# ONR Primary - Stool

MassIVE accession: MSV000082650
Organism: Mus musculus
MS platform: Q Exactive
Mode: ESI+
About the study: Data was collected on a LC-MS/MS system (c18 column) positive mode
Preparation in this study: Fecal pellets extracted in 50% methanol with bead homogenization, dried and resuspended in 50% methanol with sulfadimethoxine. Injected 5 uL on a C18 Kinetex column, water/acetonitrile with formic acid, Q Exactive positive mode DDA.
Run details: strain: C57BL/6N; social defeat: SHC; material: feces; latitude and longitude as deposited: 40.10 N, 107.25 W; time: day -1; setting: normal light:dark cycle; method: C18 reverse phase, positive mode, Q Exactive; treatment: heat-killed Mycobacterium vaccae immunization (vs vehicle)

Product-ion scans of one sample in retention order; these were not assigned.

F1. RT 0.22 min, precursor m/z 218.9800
[84.9597, 3%]
[134.9987, 3%]
[153.0093, 1%]
[162.9936, 3%]
[172.9779, 3%]
[190.9885, 21%]
[191.9893, 2%]
[200.9726, 15%]
[201.9735, 2%]
[218.9835, 100%]

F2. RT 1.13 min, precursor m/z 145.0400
[84.9598, 12%]
[118.0652, 11%]
[121.9664, 7%]
[122.0192, 100%]

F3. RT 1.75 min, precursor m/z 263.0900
[54.9215, 10%]
[86.0964, 10%]
[165.0901, 19%]
[202.2496, 11%]
[220.0288, 25%]
[236.0216, 18%]
[238.0383, 100%]
[253.9258, 11%]
[256.0485, 23%]

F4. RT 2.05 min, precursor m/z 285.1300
[70.0656, 5%]
[84.0810, 6%]
[86.0964, 17%]
[110.0711, 5%]
[112.9282, 5%]
[134.0963, 8%]
[188.0682, 11%]
[211.1046, 5%]
[285.1259, 100%]

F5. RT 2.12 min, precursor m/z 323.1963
[81.0336, 18%]
[86.0964, 14%]
[108.0444, 16%]
[114.1025, 14%]
[135.0801, 17%]
[164.1070, 100%]
[177.0546, 15%]
[193.0492, 46%]
[210.1126, 17%]
[277.1907, 20%]

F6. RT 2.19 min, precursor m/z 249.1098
[70.0654, 7%]
[73.9543, 5%]
[74.0604, 11%]
[86.0965, 11%]
[100.1309, 6%]
[120.0816, 6%]
[132.8263, 6%]
[136.0756, 10%]
[249.1093, 100%]

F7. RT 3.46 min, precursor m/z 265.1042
[93.0702, 8%]
[109.0649, 8%]
[121.0642, 7%]
[135.0810, 8%]
[163.0757, 11%]
[177.0552, 9%]
[181.0857, 10%]
[213.2143, 8%]
[247.1335, 8%]
[265.1044, 100%]

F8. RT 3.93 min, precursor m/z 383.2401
[91.9123, 7%]
[93.8611, 6%]
[130.0501, 8%]
[176.8339, 7%]
[184.0454, 7%]
[254.2342, 7%]
[369.2544, 8%]
[383.2380, 100%]

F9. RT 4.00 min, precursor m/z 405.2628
[97.0649, 71%]
[109.1012, 14%]
[119.0853, 22%]
[209.1316, 67%]
[227.1437, 32%]
[268.1822, 24%]
[333.2215, 31%]
[351.2304, 63%]
[369.2428, 100%]
[405.2661, 82%]

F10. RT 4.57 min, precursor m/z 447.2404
[95.0856, 9%]
[225.1168, 7%]
[243.0537, 6%]
[310.0939, 9%]
[399.9303, 8%]
[429.2289, 76%]
[447.2414, 100%]

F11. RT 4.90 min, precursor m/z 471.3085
[106.0514, 4%]
[121.1012, 4%]
[346.0624, 4%]
[431.2769, 29%]
[471.3057, 100%]

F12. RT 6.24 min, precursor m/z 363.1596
[149.0573, 92%]
[237.0920, 100%]
[363.1610, 27%]

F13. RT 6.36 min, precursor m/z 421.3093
[95.0854, 38%]
[107.0856, 31%]
[121.1013, 34%]
[145.1010, 32%]
[159.1165, 37%]
[161.1322, 31%]
[175.1482, 38%]
[187.1483, 100%]
[201.1633, 60%]
[421.3033, 84%]

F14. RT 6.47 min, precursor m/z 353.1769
[66.9627, 5%]
[91.9139, 8%]
[230.1402, 7%]
[331.1343, 11%]
[333.1508, 33%]
[335.1649, 47%]
[353.1777, 100%]

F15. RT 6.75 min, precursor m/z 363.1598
[149.0572, 94%]
[237.0917, 100%]
[363.1599, 23%]

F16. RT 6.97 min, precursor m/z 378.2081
[333.1524, 7%]
[335.1664, 44%]
[337.1821, 100%]
[338.1852, 9%]
[355.1929, 56%]

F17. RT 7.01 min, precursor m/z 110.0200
[67.0546, 10%]
[72.9374, 12%]
[77.9988, 7%]
[87.0041, 100%]
[96.0093, 14%]

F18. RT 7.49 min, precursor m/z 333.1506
[55.9348, 3%]
[72.9374, 6%]
[103.9820, 3%]
[151.9771, 3%]
[199.8459, 3%]
[275.0717, 4%]
[310.2805, 3%]
[329.1182, 9%]
[331.1346, 15%]
[333.1505, 100%]

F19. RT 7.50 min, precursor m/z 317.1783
[51.0822, 5%]
[83.9329, 6%]
[84.8640, 6%]
[94.0113, 6%]
[143.0294, 6%]
[156.0985, 7%]
[317.1785, 100%]

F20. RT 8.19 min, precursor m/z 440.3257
[65.0163, 2%]
[73.9446, 3%]
[122.9518, 2%]
[158.0337, 18%]
[217.8948, 3%]
[305.2817, 11%]
[315.0562, 3%]
[333.8024, 3%]
[438.7337, 3%]
[440.3255, 100%]

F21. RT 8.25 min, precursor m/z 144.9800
[62.9294, 20%]
[103.9555, 16%]
[121.9661, 100%]

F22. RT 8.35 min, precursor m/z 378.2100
[91.9110, 5%]
[146.0269, 4%]
[165.0350, 7%]
[220.0457, 5%]
[274.7191, 5%]
[335.1662, 49%]
[337.1819, 100%]
[353.1775, 8%]
[355.1931, 92%]

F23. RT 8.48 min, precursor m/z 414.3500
[150.0676, 22%]
[151.0753, 100%]
[152.0828, 10%]
[191.1065, 28%]
[414.3486, 66%]

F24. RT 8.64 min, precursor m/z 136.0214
[94.8995, 11%]
[136.0216, 100%]

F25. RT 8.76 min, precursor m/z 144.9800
[62.9294, 20%]
[103.9555, 14%]
[121.9661, 100%]

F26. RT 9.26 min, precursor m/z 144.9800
[62.9294, 18%]
[103.9555, 14%]
[121.9660, 100%]

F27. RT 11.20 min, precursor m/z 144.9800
[62.9295, 19%]
[103.9555, 15%]
[121.9661, 100%]
[144.9821, 6%]

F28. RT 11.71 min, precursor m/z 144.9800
[62.9294, 20%]
[103.9555, 15%]
[121.9661, 100%]

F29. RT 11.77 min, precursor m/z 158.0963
[62.9294, 5%]
[90.9766, 54%]
[102.0916, 3%]
[117.9592, 3%]
[121.9660, 13%]
[135.0548, 4%]
[135.9814, 26%]
[139.0683, 2%]
[158.0964, 100%]

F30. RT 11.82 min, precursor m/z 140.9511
[57.9352, 21%]
[59.9306, 6%]
[67.9351, 14%]
[74.0966, 21%]
[98.9612, 10%]
[116.9718, 100%]
[117.9758, 5%]
[118.9673, 42%]
[132.9589, 5%]
[140.9514, 12%]
